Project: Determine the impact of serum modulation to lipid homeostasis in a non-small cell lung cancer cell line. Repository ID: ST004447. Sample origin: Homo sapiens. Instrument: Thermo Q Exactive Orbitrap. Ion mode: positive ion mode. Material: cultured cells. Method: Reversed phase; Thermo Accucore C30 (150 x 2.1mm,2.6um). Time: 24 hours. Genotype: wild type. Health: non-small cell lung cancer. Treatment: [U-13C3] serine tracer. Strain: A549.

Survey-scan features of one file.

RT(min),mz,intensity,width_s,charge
2.25,419.247,1.1e5,31,-
2.25,321.210,1.1e5,13,-
2.25,486.269,1.1e5,33,-
2.25,459.256,1.1e5,13,-
2.25,361.162,1.1e5,15,-
2.25,263.124,1.0e5,9,-
2.25,307.094,9.7e4,9,-
2.25,553.262,9.3e4,6,-
2.26,590.228,5.2e5,34,-
2.26,307.151,3.2e5,19,-
2.26,430.243,3.1e5,30,-
2.26,506.296,2.8e5,37,-
2.26,265.111,2.7e5,31,-
2.26,423.235,2.6e5,29,-
2.26,251.125,2.4e5,20,-
2.26,460.253,2.2e5,29,-
2.26,377.236,2.0e5,28,-
2.26,221.117,1.6e5,29,-
2.26,449.214,1.6e5,22,-
2.26,428.227,1.3e5,17,-
2.26,347.146,1.3e5,13,-
2.26,462.233,9.7e4,15,-
2.27,379.172,5.0e5,22,-
2.27,397.220,3.7e5,25,-
2.27,499.251,2.6e5,21,-
2.27,411.141,2.1e5,28,-
2.27,311.184,2.1e5,9,-
2.27,511.251,2.0e5,24,-
2.27,234.133,1.9e5,23,-
2.27,615.403,1.9e5,28,-
2.27,408.259,1.8e5,38,-
2.27,367.115,1.7e5,24,-
2.27,342.191,1.5e5,28,-
2.27,264.180,1.2e5,16,-
2.27,508.275,1.2e5,32,-
2.27,312.149,1.2e5,13,-
2.27,431.168,1.1e5,28,-
2.27,237.112,1.1e5,9,-
2.27,450.233,1.1e5,15,-
2.28,374.217,6.4e5,28,-
